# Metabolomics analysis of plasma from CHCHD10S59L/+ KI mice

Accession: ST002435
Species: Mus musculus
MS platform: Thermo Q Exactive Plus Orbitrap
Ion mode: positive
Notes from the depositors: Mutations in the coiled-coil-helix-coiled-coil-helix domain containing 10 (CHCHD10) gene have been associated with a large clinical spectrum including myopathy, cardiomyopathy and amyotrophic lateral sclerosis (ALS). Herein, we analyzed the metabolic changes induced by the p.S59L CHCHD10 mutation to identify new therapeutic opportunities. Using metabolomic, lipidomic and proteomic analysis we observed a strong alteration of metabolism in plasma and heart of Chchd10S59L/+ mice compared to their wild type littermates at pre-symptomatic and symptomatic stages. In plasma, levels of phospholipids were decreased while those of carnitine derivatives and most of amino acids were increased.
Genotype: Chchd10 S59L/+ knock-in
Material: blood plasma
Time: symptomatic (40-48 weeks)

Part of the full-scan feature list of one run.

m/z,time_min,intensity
740.835,10.14,3.3e5
132.066,10.14,3.3e5
117.074,10.15,2.6e5
319.224,10.15,1.0e6
100.076,10.15,5.7e5
159.115,10.15,3.8e5
59.074,10.16,1.2e6
538.352,10.16,1.7e6
562.351,10.16,4.5e5
510.320,10.16,2.9e5
297.179,10.16,2.8e5
162.091,10.17,8.6e5
315.229,10.17,3.9e5
139.052,10.17,3.2e5
156.042,10.17,1.3e6
255.134,10.17,9.2e5
114.092,10.17,6.2e5
184.072,10.17,3.8e5
282.280,10.17,2.9e5
176.140,10.18,3.0e5
140.068,10.18,1.6e6
189.124,10.18,3.6e5
61.041,10.19,6.7e5
584.337,10.19,3.2e5
60.045,10.19,4.9e5
160.125,10.19,3.0e5
102.055,10.20,2.6e5
196.097,10.21,3.3e5
494.813,10.21,2.7e5
74.097,10.21,7.5e5
73.029,10.21,2.7e5
551.319,10.22,1.4e6
279.171,10.22,4.8e5
162.134,10.22,3.6e5
106.087,10.23,1.6e6
58.066,10.24,7.5e5
664.384,10.24,5.2e5
174.113,10.24,4.6e5
222.113,10.25,2.7e5
558.320,10.25,6.8e5
480.346,10.25,3.1e5
152.071,10.25,1.2e6
104.108,10.27,2.0e6
86.061,10.27,5.0e5
325.249,10.27,4.8e5
170.118,10.27,3.9e5
72.082,10.27,6.6e5
114.092,10.27,4.6e5
58.066,10.27,3.7e5
130.050,10.27,2.8e5
176.129,10.29,4.4e5
74.097,10.29,9.7e5
187.108,10.30,4.4e5
74.061,10.31,5.6e5
540.367,10.31,3.1e5
189.124,10.32,1.5e6
72.082,10.32,6.6e5
556.303,10.32,3.4e5
88.076,10.32,1.8e6
213.124,10.32,5.0e5
129.066,10.32,2.8e5
141.066,10.33,1.7e6
58.066,10.33,4.3e5
130.159,10.33,3.1e5
83.061,10.34,1.3e6
84.081,10.35,6.7e5
58.066,10.35,5.3e5
182.058,10.35,2.8e5
267.134,10.35,6.9e5
114.092,10.35,6.2e5
195.123,10.35,4.3e5
265.203,10.35,2.7e5
678.399,10.35,2.6e5
287.197,10.36,1.4e6
145.099,10.36,1.4e6
158.154,10.36,3.9e5
224.627,10.36,2.8e5
518.325,10.36,1.7e6
129.066,10.36,1.3e6
166.084,10.36,4.2e5
259.666,10.37,1.1e6
74.097,10.37,8.4e5
547.387,10.37,1.6e6
58.066,10.37,6.1e5
144.982,10.38,2.7e5
150.128,10.39,3.5e5
303.885,10.39,2.9e5
86.061,10.39,5.5e5
72.082,10.39,6.3e5
454.330,10.40,3.2e5
574.316,10.40,3.4e5
72.082,10.41,6.2e5
511.324,10.41,6.0e5
61.041,10.41,5.4e5
110.072,10.41,3.3e5
600.331,10.42,3.7e5
510.320,10.43,2.1e6
486.824,10.43,2.6e5
572.297,10.44,9.3e5
60.045,10.44,4.9e5
588.272,10.44,3.3e5
614.310,10.44,2.7e5
538.353,10.44,1.2e6
508.305,10.44,3.7e5
104.108,10.45,1.1e6
114.092,10.46,4.9e5
303.885,10.47,4.7e5
102.092,10.47,3.9e5
325.249,10.48,3.5e5
406.271,10.48,3.0e5
114.092,10.48,4.9e5
533.371,10.49,4.0e5
191.103,10.50,1.3e6
152.071,10.50,4.2e5
112.076,10.51,8.3e5
70.066,10.51,6.4e5
576.331,10.51,6.8e5
61.041,10.51,5.3e5
72.045,10.51,4.2e5
650.368,10.53,7.0e5
219.098,10.53,2.6e5
86.061,10.55,5.6e5
590.310,10.56,1.6e6
61.041,10.57,5.1e5
508.305,10.59,1.0e6
61.041,10.59,5.1e5
114.092,10.60,4.6e5
592.326,10.60,7.3e5
265.155,10.60,3.7e5
130.050,10.61,4.1e5
614.311,10.62,2.9e5
190.119,10.63,7.9e5
548.300,10.65,1.0e6
512.336,10.65,9.0e5
418.271,10.65,3.0e5
496.341,10.66,1.2e6
520.341,10.66,3.5e5
86.061,10.67,5.6e5
61.041,10.67,5.3e5
102.056,10.68,6.7e5
61.041,10.71,5.0e5
201.124,10.71,4.2e5
179.005,10.72,1.2e6
590.310,10.72,1.2e6
166.087,10.72,1.0e6
138.055,10.72,2.0e6
130.050,10.73,5.7e5
114.055,10.74,3.4e5
566.310,10.74,5.2e5
72.082,10.75,6.6e5
112.076,10.75,5.3e5
70.066,10.77,1.0e6
198.085,10.77,1.8e6
574.314,10.77,6.0e5
115.087,10.77,3.1e5
590.287,10.77,2.8e5
113.071,10.77,1.2e6
214.059,10.77,7.1e5
114.056,10.77,4.5e5
143.082,10.78,1.7e6
187.145,10.79,6.5e5
61.041,10.79,5.3e5
534.320,10.80,3.4e5
167.082,10.80,3.3e5
86.061,10.84,7.8e5
694.431,10.86,2.8e5
112.076,10.87,5.0e5
178.087,10.90,3.8e5
229.119,10.92,3.3e5
61.041,10.93,5.4e5
112.076,10.93,5.2e5
102.092,10.93,4.0e5
114.092,11.00,5.4e5
482.253,11.00,3.8e5
229.155,11.01,1.6e6
309.130,11.02,5.8e5
239.064,11.02,1.1e6
566.311,11.02,9.1e5
255.038,11.02,7.2e5
594.342,11.02,3.9e5
100.076,11.02,3.8e5
562.085,11.02,1.7e6
143.082,11.02,1.4e6
149.027,11.02,1.3e6
171.077,11.03,1.8e6
102.056,11.03,1.5e6
564.295,11.03,7.3e5
75.027,11.03,3.0e5
199.072,11.03,8.6e5
262.140,11.03,5.7e5
145.097,11.03,5.2e5
433.158,11.03,4.7e5
113.964,11.03,4.1e5
614.311,11.03,3.9e5
511.818,11.03,2.9e5
74.024,11.04,4.4e5
61.041,11.04,6.0e5
86.061,11.04,5.3e5
215.067,11.04,2.8e5
74.061,11.05,5.4e5
218.080,11.05,4.7e5
496.341,11.05,9.7e5
520.341,11.05,3.3e5
173.092,11.06,4.0e5
154.991,11.06,3.9e5
169.978,11.06,3.2e5
498.357,11.06,4.2e5
692.020,11.07,7.5e5
708.041,11.07,4.7e5
293.099,11.07,1.3e6
159.077,11.07,8.0e5
598.337,11.07,3.6e5
367.992,11.07,3.3e5
300.025,11.08,3.2e5
61.041,11.08,5.5e5
691.014,11.09,1.2e6
141.959,11.09,7.8e5
159.969,11.09,3.1e5
336.193,11.09,3.1e5
182.986,11.10,1.5e6
86.061,11.10,5.1e5
113.964,11.10,5.1e5
61.041,11.14,5.2e5
568.326,11.14,6.0e5
61.041,11.15,5.5e5
590.310,11.17,7.1e5
86.061,11.17,5.0e5
652.384,11.17,3.0e5
384.216,11.18,9.5e5
464.242,11.18,3.1e5
84.960,11.23,4.4e5
72.082,11.25,4.7e5
568.326,11.31,7.8e5
112.076,11.33,5.6e5
309.193,11.34,9.8e5
440.242,11.34,4.9e5
518.844,11.34,2.7e5
480.237,11.36,5.6e5
604.409,11.37,3.2e5
61.041,11.39,5.6e5
104.108,11.39,5.4e5
144.102,11.41,1.7e6
119.090,11.42,5.9e5
590.310,11.43,4.0e5
509.336,11.43,2.7e5
309.130,11.43,6.1e5
61.041,11.44,5.3e5
86.061,11.44,5.6e5
229.119,11.45,2.0e6
160.061,11.45,1.1e6
450.226,11.45,9.0e5
132.066,11.45,6.0e5
496.341,11.45,3.6e5
146.981,11.45,2.7e5
112.076,11.45,5.8e5
132.066,11.46,4.7e5
143.082,11.47,6.9e5
112.076,11.48,5.6e5
448.211,11.50,3.8e5
550.315,11.50,3.2e5
504.832,11.51,5.9e5
152.071,11.51,3.5e5
104.108,11.54,5.1e5
438.226,11.59,8.1e5
212.103,11.62,7.9e5
462.226,11.63,3.4e5
442.221,11.66,1.1e6
114.092,11.70,5.3e5
608.321,11.70,3.0e5
112.076,11.75,5.0e5
141.066,11.76,1.0e6
112.076,11.79,5.1e5
112.076,11.81,5.0e5
119.090,11.81,4.3e5
691.014,11.81,3.4e5
61.041,11.82,6.3e5
113.964,11.82,3.2e5
434.195,11.84,4.2e5
60.045,11.84,4.8e5
412.211,11.85,1.4e6
70.066,11.86,4.3e5
440.242,11.87,3.4e5
208.040,11.90,3.3e5
483.805,11.92,3.3e5
424.211,11.95,1.6e6
112.076,11.95,5.4e5
489.805,11.95,4.6e5
570.342,11.95,6.3e5
167.013,11.96,1.8e6
482.779,11.97,2.9e5
119.090,11.99,4.0e5
241.155,12.00,3.1e5
61.041,12.01,5.3e5
212.103,12.01,2.7e5
141.959,12.03,4.8e5
125.987,12.04,1.4e6
428.206,12.04,7.0e5
468.237,12.04,5.6e5
84.960,12.07,6.6e5
143.997,12.07,4.0e5
112.076,12.09,5.0e5
141.959,12.09,4.4e5
114.092,12.09,5.4e5
143.997,12.13,3.9e5
456.782,12.13,2.9e5
141.959,12.13,4.1e5
474.782,12.15,8.8e5
112.076,12.15,5.7e5
303.885,12.16,2.8e5
86.061,12.17,5.6e5
303.885,12.20,3.0e5
61.041,12.21,5.5e5
112.076,12.22,5.3e5
469.789,12.24,1.1e6
141.959,12.26,4.5e5
481.755,12.26,3.2e5
184.074,12.27,3.0e5
448.784,12.28,3.1e5
119.090,12.33,4.4e5
468.781,12.33,3.7e5
104.108,12.36,4.7e5
141.959,12.36,4.0e5
441.758,12.37,8.4e5
461.774,12.37,5.9e5
100.076,12.41,3.4e5
248.114,12.43,2.7e5
148.043,12.44,2.0e6
205.082,12.44,7.9e5
398.195,12.44,2.1e6
408.180,12.44,5.8e5
440.750,12.48,4.3e5
184.170,12.48,2.9e5
483.787,12.49,4.2e5
112.076,12.51,5.8e5
422.195,12.52,7.4e5
476.779,12.52,3.8e5
86.061,12.53,5.5e5
114.092,12.53,5.2e5
482.779,12.53,4.7e5
475.771,12.56,4.1e5
441.758,12.58,1.1e6
428.244,12.61,1.4e6
449.768,12.61,5.6e5
72.082,12.62,4.2e5
489.769,12.62,7.7e5
112.076,12.66,5.1e5
265.112,12.67,7.8e5
122.072,12.67,4.4e5
469.771,12.69,4.1e5
266.160,12.70,4.0e5
441.252,12.70,2.8e5
244.166,12.70,2.7e5
230.150,12.71,8.7e5
440.750,12.72,5.3e5
447.758,12.76,7.2e5
394.164,12.76,4.5e5
74.061,12.78,5.3e5
448.260,12.79,3.7e5
141.959,12.80,3.8e5
438.190,12.83,3.0e5
141.959,12.84,3.8e5
455.756,12.86,3.3e5
462.764,12.87,4.6e5
328.153,12.87,2.7e5
408.180,12.87,5.1e5
303.885,12.91,3.3e5
244.166,12.91,4.4e5
384.179,12.94,3.6e5
434.768,12.95,3.0e5
60.045,13.04,4.3e5
157.170,13.06,1.8e6
112.076,13.07,5.6e5
70.066,13.07,3.9e5
95.061,13.14,1.8e6
61.041,13.14,5.7e5
435.252,13.19,1.2e6
60.045,13.19,4.4e5
382.164,13.20,3.1e5
400.211,13.21,6.9e5
420.753,13.21,6.0e5
244.166,13.21,5.4e5
219.098,13.22,8.9e5
421.254,13.23,2.8e5
113.108,13.24,2.7e5
100.076,13.25,3.7e5
427.742,13.32,3.1e5
461.755,13.41,3.5e5
413.745,13.41,7.8e5
354.013,13.48,3.0e5
100.076,13.48,3.6e5
111.075,13.48,2.8e5
144.982,13.50,6.1e5
112.076,13.50,5.8e5
72.082,13.54,4.6e5
368.148,13.55,3.3e5
141.959,13.56,4.0e5
176.117,13.56,3.1e5
74.061,13.56,5.4e5
70.066,13.56,4.5e5
130.098,13.57,2.7e5
